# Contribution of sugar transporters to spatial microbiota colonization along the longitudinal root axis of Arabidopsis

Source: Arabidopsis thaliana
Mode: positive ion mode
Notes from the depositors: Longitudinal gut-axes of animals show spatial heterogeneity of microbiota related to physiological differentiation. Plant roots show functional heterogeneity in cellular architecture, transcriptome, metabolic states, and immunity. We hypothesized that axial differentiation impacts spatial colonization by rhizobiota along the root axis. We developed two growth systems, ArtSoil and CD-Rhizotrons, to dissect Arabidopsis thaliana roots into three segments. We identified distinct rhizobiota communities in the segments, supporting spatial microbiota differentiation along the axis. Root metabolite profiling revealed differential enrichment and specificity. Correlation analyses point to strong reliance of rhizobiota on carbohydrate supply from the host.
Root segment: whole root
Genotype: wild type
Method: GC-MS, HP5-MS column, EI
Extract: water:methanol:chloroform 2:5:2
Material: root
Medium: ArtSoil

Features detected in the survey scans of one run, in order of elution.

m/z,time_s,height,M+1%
234.097,849,3.9e3,-
191.092,849,1.4e4,-
130.047,849,1.3e4,-
127.037,849,3.7e3,-
231.089,849,3.6e4,-
117.038,849,2.8e4,11
158.049,849,2.6e4,-
176.041,849,1.3e4,-
232.089,849,9.6e3,-
205.106,849,8.0e3,-
230.094,849,7.2e3,-
406.157,849,6.0e3,34
99.029,849,5.7e3,-
233.093,849,4.4e3,-
256.085,849,4.1e3,-
149.054,849,3.5e4,-
131.038,849,2.4e4,-
133.015,849,2.3e4,-
143.053,849,2.2e4,14
101.042,849,1.6e4,-
189.080,849,1.5e4,-
204.100,849,1.4e4,-
113.042,849,1.2e4,-
172.097,849,1.0e4,-
288.112,849,9.8e3,26
264.110,849,9.6e3,31
156.062,849,7.3e3,-
214.096,849,7.2e3,-
258.090,849,7.0e3,-
61.013,849,6.9e3,-
72.039,849,6.3e3,-
244.117,849,6.1e3,-
272.114,849,5.9e3,-
422.151,849,5.6e3,-
332.109,849,5.5e3,-
378.162,849,5.2e3,-
188.094,849,5.2e3,-
150.053,849,5.1e3,-
145.067,849,4.9e3,-
229.102,849,4.7e3,-
132.043,849,4.5e3,-
256.088,849,4.2e3,-
102.039,849,4.1e3,-
85.044,849,4.1e3,-
200.073,849,4.1e3,-
151.040,849,3.9e3,-
184.048,849,3.7e3,-
133.061,850,3.0e4,-
103.057,850,1.3e4,-
190.082,850,4.1e3,-
261.122,850,3.8e3,-
361.171,850,4.1e3,-
78.026,850,5.3e3,-
219.103,851,5.1e3,-
275.115,852,4.7e3,30
308.169,852,5.0e3,-
78.028,852,4.9e3,-
257.104,854,1.5e4,24
271.120,854,9.1e3,-
133.049,854,8.8e3,-
219.099,854,8.6e3,-
317.144,854,7.4e3,-
130.062,854,4.5e3,-
227.128,854,4.0e3,-
335.155,854,2.1e4,31
243.124,854,1.8e4,26
83.014,854,1.4e4,-
347.154,854,9.1e3,28
292.137,854,8.6e3,-
231.122,854,7.8e3,-
345.139,854,7.4e3,34
163.097,854,7.1e3,18
435.191,854,5.3e3,41
189.083,854,5.0e3,-
203.092,854,4.2e3,-
319.133,854,4.2e3,28
220.098,854,4.1e3,-
525.240,854,3.8e3,42
171.083,854,3.6e3,-
264.111,854,1.8e4,23
279.135,854,4.1e3,26
133.015,856,5.9e3,-
207.034,856,2.3e4,-
295.105,856,2.2e4,30
281.053,856,2.2e4,30
369.125,856,1.1e4,-
133.049,856,7.4e3,-
355.073,856,5.9e3,35
208.035,856,5.3e3,-
341.019,856,4.6e3,-
370.125,856,4.5e3,-
209.029,856,4.3e3,-
117.039,856,8.1e3,13
341.022,856,4.7e3,-
345.173,857,6.3e3,33
84.027,858,1.1e4,-
170.044,858,5.2e3,-
130.063,858,2.1e4,-
227.102,858,1.6e4,-
202.105,858,7.3e3,23
188.091,858,7.1e3,-
102.046,858,5.9e3,-
155.061,858,5.7e3,-
156.028,858,5.5e3,-
186.075,858,5.1e3,-
128.051,858,4.8e3,-
172.061,858,4.1e3,-
187.083,858,3.8e3,-
127.029,860,4.0e3,-
437.204,860,4.3e3,43
78.027,861,5.4e3,-
345.142,861,3.9e3,-
203.091,861,3.6e3,-
361.170,861,3.1e4,32
110.022,861,3.1e4,7
204.100,861,3.1e4,-
191.093,861,2.2e4,20
331.167,861,8.1e3,-
205.104,861,8.0e3,-
271.119,861,5.3e3,-
333.171,861,4.8e3,25
172.085,861,4.0e3,-
129.069,861,1.4e4,-
169.069,861,9.7e3,-
73.124,861,9.6e3,-
131.038,861,9.3e3,-
243.121,861,8.9e3,-
143.054,861,6.8e3,17
133.015,861,6.8e3,-
133.048,861,6.8e3,-
231.098,861,5.7e3,-
179.089,861,5.6e3,23
305.142,861,5.4e3,-
319.151,861,5.3e3,-
246.108,862,4.2e3,-
157.065,862,2.3e4,15
157.033,862,3.2e4,-
316.105,862,2.6e4,25
129.039,862,1.8e4,-
245.104,862,1.1e4,-
231.094,862,5.3e3,-
288.143,863,6.1e3,-
129.067,864,6.9e3,-
133.014,864,6.1e3,-
277.148,864,1.6e4,30
133.059,864,9.2e3,-
172.097,864,6.8e3,-
263.137,864,3.7e3,-
291.126,864,3.6e3,-
364.181,864,1.7e4,32
189.080,864,1.4e4,23
73.124,864,1.2e4,-
231.106,864,4.5e3,-
335.175,864,4.1e3,-
201.100,865,5.4e3,-
365.167,867,1.4e4,32
306.147,867,1.2e4,-
345.139,867,8.3e3,35
406.186,867,4.0e3,-
305.144,868,3.0e4,-
233.103,868,5.3e3,-
163.070,868,5.2e3,-
129.067,868,3.4e4,-
117.039,868,2.9e4,-
220.100,868,2.0e4,-
89.042,868,1.7e4,-
435.186,868,1.3e4,37
229.107,868,1.3e4,-
221.093,868,1.0e4,-
375.159,868,9.0e3,-
169.069,868,7.5e3,-
163.067,868,5.0e3,-
291.129,868,4.7e3,-
118.038,868,3.9e3,-
319.158,868,3.0e4,31
204.099,868,2.3e4,-
191.092,868,2.0e4,-
143.057,868,1.5e4,-
215.097,868,1.2e4,-
361.138,868,8.3e3,-
271.087,868,6.8e3,-
113.028,868,6.4e3,-
115.006,868,6.4e3,-
85.030,868,5.6e3,-
151.044,868,5.2e3,-
155.051,868,4.2e3,-
192.093,868,4.0e3,-
451.191,868,4.0e3,-
133.048,868,3.6e4,-
174.072,868,3.6e4,-
172.089,868,3.3e4,-
190.092,868,3.1e4,-
132.036,868,3.0e4,-
202.090,868,2.8e4,-
260.117,868,2.7e4,-
99.039,868,2.5e4,-
246.108,868,2.3e4,-
315.127,868,2.3e4,-
72.039,868,2.1e4,-
101.050,868,1.5e4,-
